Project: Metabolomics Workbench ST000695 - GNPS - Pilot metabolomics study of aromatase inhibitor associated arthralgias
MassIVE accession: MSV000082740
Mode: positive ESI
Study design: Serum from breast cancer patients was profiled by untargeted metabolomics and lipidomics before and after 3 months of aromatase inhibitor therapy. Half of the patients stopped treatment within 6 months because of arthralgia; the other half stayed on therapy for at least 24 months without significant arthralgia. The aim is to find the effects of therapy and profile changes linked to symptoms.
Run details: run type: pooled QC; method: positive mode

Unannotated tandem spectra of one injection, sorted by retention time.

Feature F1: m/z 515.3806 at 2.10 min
498.4220=89.53;462.4023=100.00;452.4380=38.77;452.4057=40.71;444.3902=57.66;434.4070=28.50
321.2453=39.22;235.1204=37.76;171.1349=32.19;59.0643=72.19

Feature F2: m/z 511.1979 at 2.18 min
511.1968=100.00;493.3511=18.73;473.1545=2.11;455.1339=36.74;328.2972=3.13;185.0776=10.63
184.0735=41.38;125.0018=2.11;105.1123=2.42;104.1074=10.35

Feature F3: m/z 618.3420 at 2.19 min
618.3456=100.00;559.1578=0.87;531.2789=28.93;411.1781=2.21;397.1934=4.22;307.1214=1.51
263.1262=2.96;133.0671=2.23;119.0869=7.99;88.0776=6.73

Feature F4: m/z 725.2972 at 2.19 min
725.3011=70.31;531.2637=3.23;237.0825=10.16;195.0366=100.00;152.9910=1.73;134.9796=2.27
119.0826=1.11;116.9685=6.95

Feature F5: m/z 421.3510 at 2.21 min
421.3474=100.00;404.2231=19.04;379.2569=12.30;361.2235=32.15;239.1470=84.23;195.1226=13.23
185.0883=19.34;177.1100=22.51;133.0849=19.78;89.0602=13.42

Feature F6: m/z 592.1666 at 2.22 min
592.1643=52.98;569.1520=6.97;557.4578=12.78;551.1428=29.69;539.4501=3.96;536.1033=12.95
531.2737=4.74;513.0897=8.52;495.0766=100.00;479.0429=15.56

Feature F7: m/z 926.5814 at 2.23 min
531.2760=2.13;438.3781=100.00;421.3504=21.86;396.3610=2.79;395.3532=4.51;394.3564=6.81
378.3290=3.67;377.3267=3.56;239.1486=21.67;195.1220=3.23

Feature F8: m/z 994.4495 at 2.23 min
994.4527=34.16;977.4241=5.83;921.3619=6.14;865.3032=7.92;506.2431=31.76;489.2169=100.00
433.1539=33.47;377.0912=17.68;321.0309=1.29

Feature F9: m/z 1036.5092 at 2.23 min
1036.5118=26.20;548.3004=38.60;547.2687=2.49;531.2739=100.00;489.2161=1.57;411.1781=3.03
397.2009=6.11;307.1174=1.85;263.1269=1.76;119.0852=3.68

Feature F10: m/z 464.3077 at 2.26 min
464.3117=100.00;446.3021=13.17;429.3542=1.72;429.3318=3.34;411.3422=3.36;401.3428=6.40
390.2826=4.09;310.3073=14.18;292.3020=24.39;171.1390=5.18

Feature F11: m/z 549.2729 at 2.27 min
532.2781=100.00;412.1855=5.34;398.2056=10.30;397.1996=3.50;307.1187=2.74;264.1307=6.52
263.1283=6.84;133.0650=6.34;120.0893=12.88;119.0862=35.13

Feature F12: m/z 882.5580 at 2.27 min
882.5578=10.57;626.3330=1.99;550.3111=5.81;549.3141=3.17;533.2781=6.27;532.2806=5.89
531.2678=3.88;394.3538=100.00;377.3266=62.79;195.1229=33.89

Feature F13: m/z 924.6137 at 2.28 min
924.6215=14.64;865.6320=2.62;864.6342=2.17;847.6144=3.10;651.3955=2.48;531.2744=4.48
411.0482=2.19;394.3532=100.00;377.3269=64.26;195.1236=30.05

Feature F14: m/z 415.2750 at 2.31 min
374.2135=1.89;373.2395=1.96;373.2232=3.18;355.2583=2.32;355.2151=25.63;331.2187=1.39
313.2049=30.05;303.0797=1.33;295.1942=100.00;119.0863=4.14

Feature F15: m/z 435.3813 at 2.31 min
435.3817=100.00;417.3409=6.71;400.2239=4.38;379.1102=4.26;378.0812=5.32;375.3488=3.18
295.1909=6.58;279.2200=3.66;147.0193=3.32;59.0621=40.53

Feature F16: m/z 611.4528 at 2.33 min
594.4819=36.79;576.4705=36.60;569.4461=7.86;558.4568=16.58;551.4343=100.00;355.2173=7.56
313.2051=23.32;295.1941=99.51;280.2359=11.26;279.2308=9.01

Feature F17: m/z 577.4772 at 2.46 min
577.4829=100.00;559.4730=30.66;541.4617=10.03;532.2771=39.28;391.3605=5.45;279.2325=4.24
264.1307=4.57;195.0373=4.27;184.0738=4.22;119.0860=11.97

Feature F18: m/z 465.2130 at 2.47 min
331.1486=75.73;313.1373=13.12;281.1111=6.63;237.1649=23.60;235.1481=100.00;225.0666=9.53
223.1437=10.86;220.1245=39.55;205.1051=6.37;119.0840=7.13

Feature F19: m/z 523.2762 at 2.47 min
523.2737=100.00;506.3727=2.29;505.4374=3.42;487.4108=4.48;403.2071=13.60;331.1490=3.70
235.1457=2.60;195.0403=2.36;184.0739=12.27;59.0631=17.43

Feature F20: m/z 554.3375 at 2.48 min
554.3327=36.70;537.1926=100.00;506.3623=13.46;496.3418=46.00;433.1592=42.53;377.0930=52.53
371.1098=34.56;355.0680=22.54;321.0323=13.14;184.0737=12.84

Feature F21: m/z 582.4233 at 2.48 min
582.4242=10.18;524.3713=100.00;506.3601=6.74;184.0735=10.99;104.1083=3.34

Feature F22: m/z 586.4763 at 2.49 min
586.4764=100.00;569.4620=9.41;551.4645=4.61;373.2346=11.29;372.2312=10.11;371.2294=5.07
289.2397=3.29;281.2473=2.56;133.0864=4.09;89.0610=2.46

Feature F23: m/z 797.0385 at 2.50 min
797.0398=32.76;627.4595=2.36;546.3498=100.00;525.3782=2.43;524.3708=81.40;515.2421=4.58
506.3577=5.47;487.2772=16.31;184.0728=5.77;104.1079=3.28

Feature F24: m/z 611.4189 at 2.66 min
594.4916=25.04;576.4693=100.00;576.4418=14.37;524.3848=13.71;297.2435=13.76;295.2261=10.29
280.2367=53.01;279.2371=13.34;278.2202=23.32;135.1160=10.83

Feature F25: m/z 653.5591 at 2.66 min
637.3047=100.00;636.3132=1.10;636.2886=1.47;581.2416=79.59;525.1832=25.81;469.1166=5.12
393.0867=5.91;337.0243=7.41;59.0635=1.40

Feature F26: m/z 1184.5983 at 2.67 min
1184.6000=31.45;654.3297=1.35;637.3049=3.86;548.2997=11.93;531.2745=100.00;411.1796=2.24
397.2007=4.48;307.1173=1.35;263.1268=1.12;119.0855=2.05

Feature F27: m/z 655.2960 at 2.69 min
639.3191=2.67;638.3073=100.00;637.3063=12.24;582.2456=35.40;581.2437=16.46;526.1846=12.71
525.1815=6.82;394.0906=2.96;393.0873=3.68;337.0248=3.45

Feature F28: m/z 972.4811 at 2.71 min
972.4853=18.01;655.3354=2.02;654.3339=33.23;638.3126=7.50;637.3059=100.00;581.2447=18.42
525.1797=3.03

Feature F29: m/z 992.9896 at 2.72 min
992.9970=7.56;696.3583=3.60;695.3612=73.14;675.2609=1.38;654.3331=15.49;638.3071=5.52
637.3050=100.00;582.2523=1.51;581.2421=19.78;525.1803=2.05

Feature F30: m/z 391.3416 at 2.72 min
391.3459=54.74;374.3116=22.55;356.2833=8.25;356.1980=8.25;328.2742=30.35;195.1246=100.00
167.0372=25.42;149.0247=66.46;133.0896=24.96;89.0640=20.23

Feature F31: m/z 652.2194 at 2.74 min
637.3096=3.02;635.2914=100.00;579.2357=6.12;361.1605=1.54;184.0736=6.22

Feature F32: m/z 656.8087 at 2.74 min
656.8133=6.09;640.3130=15.19;639.3130=100.00;638.3101=4.14;637.3060=26.12;584.2512=5.08
583.2504=39.53;582.2474=9.16;581.2419=10.66;527.1871=8.81

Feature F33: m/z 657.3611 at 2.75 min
640.3154=100.00;639.3121=4.32;638.3081=9.31;637.3047=11.10;584.2530=30.08;583.2496=9.80
582.2461=3.78;581.2443=4.43;528.1911=5.35;527.1884=3.31

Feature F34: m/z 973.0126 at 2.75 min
655.3363=15.89;654.3321=30.44;639.3113=2.84;638.3097=58.98;637.3046=100.00;582.2460=7.74
581.2429=17.70;525.1804=2.55

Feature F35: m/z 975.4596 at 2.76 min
975.4635=91.85;660.2892=32.57;659.2880=75.05;655.3336=9.94;654.3315=17.32;639.3126=7.63
638.3074=52.98;637.3055=100.00;582.2501=8.59;581.2423=17.37

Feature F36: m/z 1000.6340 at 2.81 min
1000.6373=31.59;682.3600=1.73;654.3285=1.92;637.3022=4.71;364.3425=100.00;347.3160=49.73
151.0961=36.52

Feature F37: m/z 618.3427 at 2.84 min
618.3452=100.00;531.2744=90.53;411.1769=3.81;397.2051=11.57;340.2592=4.03;338.2375=3.38
263.1309=6.99;133.0668=3.63;119.0858=17.76;88.0768=17.21

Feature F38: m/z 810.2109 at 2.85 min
810.2103=83.59;750.2429=1.67;637.3286=1.70;637.2994=3.40;616.1763=100.00;581.2439=11.92
557.1642=1.09;525.1835=6.80;337.0307=2.20

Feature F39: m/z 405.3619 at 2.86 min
388.2249=8.38;370.3134=24.56;370.2792=10.92;359.3265=14.11;352.2486=17.30;345.2074=10.54
229.1937=8.59;195.0318=10.40;59.0713=15.80;59.0627=100.00

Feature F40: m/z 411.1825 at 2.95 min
411.1863=59.91;394.3173=17.46;394.2299=28.98;293.0186=12.65;217.0178=100.00;195.0379=75.63
149.0238=32.20;133.0658=32.25;116.9673=9.13;59.0650=11.49

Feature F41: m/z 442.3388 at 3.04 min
442.3345=100.00;425.3807=10.06;425.3089=90.23;425.2459=11.39;407.3566=17.37;365.2066=6.58
233.1767=12.05;175.1324=16.04;117.0898=13.89;59.0513=12.62

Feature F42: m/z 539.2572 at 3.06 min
539.2568=100.00;522.4385=6.81;522.4136=13.04;521.3659=6.46;504.4070=6.46;483.1932=12.32
231.0784=6.56;184.0734=12.66;175.0165=6.96;159.0815=27.80

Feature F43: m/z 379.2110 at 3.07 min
362.2590=89.50;344.2416=22.62;326.2264=100.00;308.2227=32.10;258.9500=16.82;256.9799=11.17
251.2032=41.41;233.1898=13.29;214.9485=17.87;149.0224=38.89

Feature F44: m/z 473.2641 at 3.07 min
473.2594=100.00;279.0887=3.20;237.0733=3.93;195.0343=16.28;116.9729=2.07;116.9645=0.69
88.0812=0.60;59.0627=21.39

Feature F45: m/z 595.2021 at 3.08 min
595.2037=83.74;578.4886=53.76;577.4921=5.92;577.4661=6.83;560.4777=100.00;559.4617=11.76
542.4768=12.57;542.4529=7.94;524.4648=7.59;59.0626=25.83

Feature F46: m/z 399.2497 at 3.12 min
399.2544=100.00;381.3333=10.31;381.3155=14.37;338.9744=33.23;299.1618=39.92;278.9236=4.41
199.0755=23.78;143.0086=5.26;98.9820=9.63;57.0755=3.33

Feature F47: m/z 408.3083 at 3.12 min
408.3087=50.68;406.2914=20.87;391.3369=15.83;391.2818=14.05;362.3071=19.85;266.1704=30.64
250.1772=100.00;221.1744=62.79;206.1507=12.88;81.0197=11.32

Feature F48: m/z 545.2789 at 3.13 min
545.2783=33.74;435.1684=100.00;417.1652=1.42;379.1063=7.48;361.0945=1.77;229.0030=26.32
215.0869=1.23;183.0421=11.19;165.0301=2.52;144.9436=1.79

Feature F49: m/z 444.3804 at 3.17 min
444.3830=100.00;427.3167=3.56;409.3700=3.20;399.2604=3.68;399.2440=2.49;342.2393=3.19
324.2236=5.26;315.1776=2.93;311.2941=6.67;59.0629=70.75

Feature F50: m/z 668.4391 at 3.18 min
668.4357=100.00;651.3338=6.23;651.3016=2.96;608.5101=11.46;608.2922=2.58;608.2678=2.58
474.1590=3.03;324.2292=6.48;323.2195=8.56;59.0640=14.82

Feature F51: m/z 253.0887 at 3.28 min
253.0865=12.25;236.1690=1.37;195.0359=100.00;152.9900=2.49;134.9785=7.36;117.0038=1.58
116.9683=76.32;114.9518=3.68;88.9371=1.86;59.0626=34.42

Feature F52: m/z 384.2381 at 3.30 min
384.2339=100.00;367.2716=12.11;349.3037=1.10;342.2413=5.57;341.2294=1.09;324.2286=14.34
323.2281=2.33;309.2038=1.99;175.1307=1.80;117.0901=2.21

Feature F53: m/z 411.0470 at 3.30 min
411.0470=17.18;394.2332=2.90;376.3515=1.42;351.3073=35.74;329.2501=1.99;217.1031=1.08
217.0176=100.00;195.0366=4.61;150.0279=3.44;149.0228=3.39

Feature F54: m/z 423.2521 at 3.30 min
423.2504=27.00;400.2384=4.75;382.2258=30.96;359.2089=16.80;341.1967=100.00;185.0092=11.61
173.0122=9.51;170.9944=12.48;158.9949=4.91;156.9774=7.65

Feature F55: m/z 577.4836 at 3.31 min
577.4808=100.00;559.4684=74.61;541.4553=8.83;536.2370=15.01;517.2490=57.81;449.3705=8.78
431.3576=10.16;419.3877=15.99;405.3700=19.19;232.9865=23.50

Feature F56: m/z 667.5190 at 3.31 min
667.5162=100.00;650.4702=3.88;626.0963=16.56;625.5047=7.46;607.4991=65.87;383.2513=10.64
341.2379=20.40;327.2184=6.36;323.2257=60.99;309.2105=20.28

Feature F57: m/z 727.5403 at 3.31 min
686.4910=6.71;667.5127=100.00;625.5118=1.82;607.4962=33.25;443.2672=22.01;383.2512=24.80
341.2375=7.93;327.2166=4.08;323.2261=22.56;309.2101=11.46

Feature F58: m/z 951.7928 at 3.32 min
951.7917=20.67;891.7651=11.49;685.5454=1.51;667.5170=100.00;625.5047=1.30;607.4932=17.31
383.2464=3.14;341.2280=2.39;323.2267=6.77;309.2043=4.64

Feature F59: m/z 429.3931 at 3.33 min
406.2703=67.59;388.2515=26.43;388.2070=66.07;347.1954=100.00;347.1777=50.00;345.1656=24.93
343.1874=37.26;309.2466=47.17;97.1026=13.22;59.0666=15.46

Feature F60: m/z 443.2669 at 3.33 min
443.2617=47.85;426.3259=2.82;402.2497=4.52;401.2536=3.66;383.2478=26.39;342.2136=2.08
341.2357=20.90;324.1855=2.32;323.2257=100.00;309.2136=20.74
